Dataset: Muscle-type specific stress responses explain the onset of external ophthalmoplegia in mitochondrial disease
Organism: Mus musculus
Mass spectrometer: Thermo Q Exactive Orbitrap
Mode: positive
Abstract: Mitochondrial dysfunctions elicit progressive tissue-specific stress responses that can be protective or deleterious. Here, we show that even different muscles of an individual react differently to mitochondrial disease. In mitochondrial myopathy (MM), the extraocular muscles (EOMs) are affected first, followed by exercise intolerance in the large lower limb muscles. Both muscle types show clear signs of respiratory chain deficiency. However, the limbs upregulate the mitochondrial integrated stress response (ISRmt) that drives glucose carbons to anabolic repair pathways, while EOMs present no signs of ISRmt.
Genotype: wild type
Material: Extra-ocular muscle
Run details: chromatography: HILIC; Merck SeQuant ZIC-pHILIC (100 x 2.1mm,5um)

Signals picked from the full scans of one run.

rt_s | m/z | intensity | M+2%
448 | 83.049 | 1.6e5 | -
449 | 59.073 | 1.3e6 | -
449 | 221.092 | 3.4e5 | -
449 | 209.092 | 3.0e5 | -
450 | 217.107 | 3.4e5 | -
450 | 105.074 | 2.3e5 | -
450 | 60.058 | 2.0e5 | -
451 | 204.095 | 1.4e6 | -
451 | 204.152 | 1.4e6 | -
451 | 58.064 | 8.1e5 | -
451 | 194.118 | 3.9e5 | -
451 | 162.112 | 3.9e5 | -
451 | 167.107 | 2.0e5 | -
452 | 100.076 | 7.5e5 | -
454 | 204.201 | 2.0e6 | -
454 | 156.138 | 1.8e6 | -
454 | 207.130 | 1.2e6 | -
454 | 203.812 | 6.3e5 | -
454 | 75.100 | 3.9e5 | -
455 | 204.099 | 1.2e6 | -
456 | 205.119 | 1.7e6 | -
456 | 128.070 | 5.4e5 | -
456 | 86.060 | 5.4e5 | -
456 | 106.086 | 2.8e5 | -
457 | 60.080 | 2.9e5 | -
457 | 178.108 | 2.7e5 | -
458 | 145.050 | 1.4e6 | -
458 | 102.091 | 1.3e6 | -
458 | 100.112 | 9.9e5 | -
458 | 204.356 | 4.7e5 | -
458 | 407.238 | 4.4e5 | -
458 | 251.185 | 3.7e5 | -
458 | 59.072 | 3.7e5 | -
458 | 319.115 | 3.2e5 | -
459 | 204.154 | 1.5e6 | -
459 | 204.102 | 1.4e6 | -
459 | 184.064 | 6.8e5 | -
461 | 60.081 | 7.5e5 | -
461 | 244.152 | 5.4e5 | -
461 | 203.892 | 4.5e5 | -
461 | 91.668 | 2.2e5 | -
462 | 204.144 | 1.0e6 | -
462 | 291.070 | 8.7e5 | -
462 | 136.097 | 3.9e5 | -
462 | 84.081 | 2.5e5 | -
463 | 118.120 | 6.6e5 | -
463 | 204.092 | 6.1e5 | -
463 | 87.100 | 3.2e5 | -
464 | 204.198 | 7.3e5 | -
464 | 174.149 | 5.7e5 | -
465 | 288.192 | 4.1e5 | -
465 | 187.037 | 3.2e5 | -
466 | 395.153 | 1.4e6 | -
466 | 321.202 | 1.3e6 | -
466 | 118.052 | 1.1e6 | -
466 | 136.022 | 7.5e5 | -
466 | 137.039 | 6.7e5 | -
466 | 177.143 | 6.2e5 | -
466 | 193.143 | 4.1e5 | -
466 | 204.147 | 3.0e5 | -
468 | 114.066 | 1.5e6 | -
468 | 118.078 | 1.2e6 | -
468 | 118.094 | 9.8e5 | -
469 | 82.053 | 1.5e6 | -
469 | 386.167 | 4.2e5 | -
470 | 144.138 | 1.7e6 | -
470 | 165.095 | 1.5e6 | -
471 | 137.041 | 1.5e6 | -
471 | 270.085 | 1.0e6 | -
472 | 137.040 | 1.2e6 | -
472 | 118.121 | 1.2e6 | -
472 | 118.074 | 1.1e6 | -
472 | 118.097 | 1.0e6 | -
472 | 118.093 | 1.0e6 | -
472 | 118.076 | 6.7e5 | -
472 | 59.684 | 3.8e5 | -
472 | 137.029 | 3.4e5 | -
472 | 328.144 | 2.6e5 | -
472 | 59.684 | 2.6e5 | -
472 | 137.062 | 2.2e5 | -
472 | 129.066 | 1.9e5 | -
473 | 332.164 | 8.6e5 | -
473 | 480.175 | 4.5e5 | -
474 | 73.016 | 2.2e5 | -
474 | 168.123 | 2.2e5 | -
476 | 372.151 | 1.9e6 | -
476 | 146.081 | 5.2e5 | -
476 | 314.146 | 4.9e5 | -
476 | 178.072 | 4.1e5 | -
476 | 138.066 | 3.8e5 | -
476 | 146.118 | 3.0e5 | -
476 | 151.058 | 2.1e5 | -
477 | 327.141 | 1.9e6 | -
477 | 56.050 | 4.4e5 | -
477 | 72.081 | 4.1e5 | -
477 | 137.054 | 3.4e5 | -
477 | 575.124 | 2.8e5 | -
477 | 331.002 | 1.9e5 | -
478 | 104.053 | 2.0e6 | -
478 | 137.053 | 7.2e5 | -
478 | 218.139 | 6.4e5 | -
478 | 119.035 | 5.0e5 | -
478 | 102.055 | 3.3e5 | -
478 | 166.096 | 2.3e5 | -
478 | 119.016 | 2.0e5 | -
479 | 165.076 | 7.1e5 | -
479 | 61.011 | 3.0e5 | -
479 | 398.167 | 1.6e5 | -
480 | 61.040 | 1.2e6 | -
480 | 85.028 | 7.5e5 | -
480 | 163.133 | 6.5e5 | -
480 | 205.121 | 5.3e5 | -
480 | 268.104 | 3.9e5 | -
480 | 162.076 | 2.7e5 | -
480 | 361.146 | 2.3e5 | -
481 | 327.008 | 5.7e5 | -
481 | 160.097 | 3.2e5 | -
481 | 119.093 | 2.5e5 | -
481 | 313.176 | 1.3e5 | -
481 | 248.253 | 1.1e5 | -
483 | 228.098 | 4.1e5 | -
483 | 213.094 | 1.9e5 | -
483 | 184.072 | 1.7e5 | -
484 | 130.086 | 1.8e6 | -
484 | 350.103 | 1.5e6 | -
484 | 469.133 | 7.2e5 | -
484 | 332.147 | 5.3e5 | -
484 | 223.129 | 4.2e5 | -
484 | 228.196 | 2.7e5 | -
484 | 84.081 | 2.0e5 | -
484 | 256.165 | 1.7e5 | -
484 | 400.244 | 1.7e5 | -
484 | 62.036 | 1.6e5 | -
484 | 299.258 | 9.5e4 | -
485 | 401.097 | 6.1e5 | -
485 | 218.079 | 4.9e5 | -
485 | 101.060 | 2.4e5 | -
485 | 491.114 | 1.8e5 | -
485 | 141.113 | 1.5e5 | -
485 | 186.113 | 1.4e5 | -
485 | 165.091 | 8.9e4 | -
486 | 248.166 | 2.4e5 | -
486 | 71.049 | 1.6e5 | -
486 | 83.049 | 1.1e5 | -
487 | 304.115 | 7.5e5 | -
487 | 213.123 | 4.5e5 | -
487 | 248.132 | 2.3e5 | -
487 | 73.065 | 1.6e5 | -
487 | 147.076 | 1.5e5 | -
487 | 158.081 | 1.5e5 | -
487 | 246.110 | 1.3e5 | -
487 | 388.341 | 9.9e4 | -
488 | 223.034 | 4.6e5 | -
488 | 239.008 | 2.0e5 | -
488 | 158.118 | 9.9e4 | -
490 | 60.058 | 3.5e5 | -
490 | 194.048 | 3.0e5 | -
490 | 182.048 | 2.0e5 | -
490 | 174.112 | 1.2e5 | -
490 | 141.091 | 9.0e4 | -
491 | 139.058 | 9.8e5 | -
491 | 405.142 | 6.4e5 | -
491 | 146.980 | 3.1e5 | -
491 | 240.142 | 2.4e5 | -
491 | 261.144 | 2.1e5 | -
491 | 390.132 | 1.7e5 | -
491 | 202.107 | 1.1e5 | -
491 | 171.102 | 9.7e4 | -
491 | 169.122 | 8.3e4 | -
492 | 212.104 | 3.1e5 | -
492 | 212.084 | 2.3e5 | -
492 | 431.160 | 1.8e5 | -
492 | 229.143 | 1.2e5 | -
493 | 180.087 | 2.1e5 | -
493 | 227.114 | 1.6e5 | -
494 | 118.083 | 4.0e5 | -
494 | 284.134 | 3.0e5 | -
494 | 199.063 | 2.2e5 | -
494 | 137.052 | 1.5e5 | -
494 | 143.073 | 1.4e5 | -
494 | 408.209 | 1.0e5 | -
494 | 227.128 | 8.5e4 | -
495 | 430.157 | 8.8e5 | -
495 | 175.071 | 2.9e5 | -
495 | 132.081 | 2.8e5 | -
495 | 160.076 | 2.0e5 | -
495 | 118.065 | 1.9e5 | -
495 | 257.124 | 1.4e5 | -
497 | 146.060 | 1.1e6 | -
497 | 144.081 | 9.6e5 | -
497 | 144.982 | 7.0e5 | -
497 | 159.092 | 5.3e5 | -
497 | 409.187 | 2.8e5 | -
497 | 295.129 | 2.4e5 | -
497 | 130.065 | 1.5e5 | -
497 | 206.095 | 1.3e5 | -
497 | 286.114 | 1.2e5 | -
497 | 102.128 | 1.2e5 | -
497 | 203.139 | 8.6e4 | -
497 | 192.123 | 8.4e4 | -
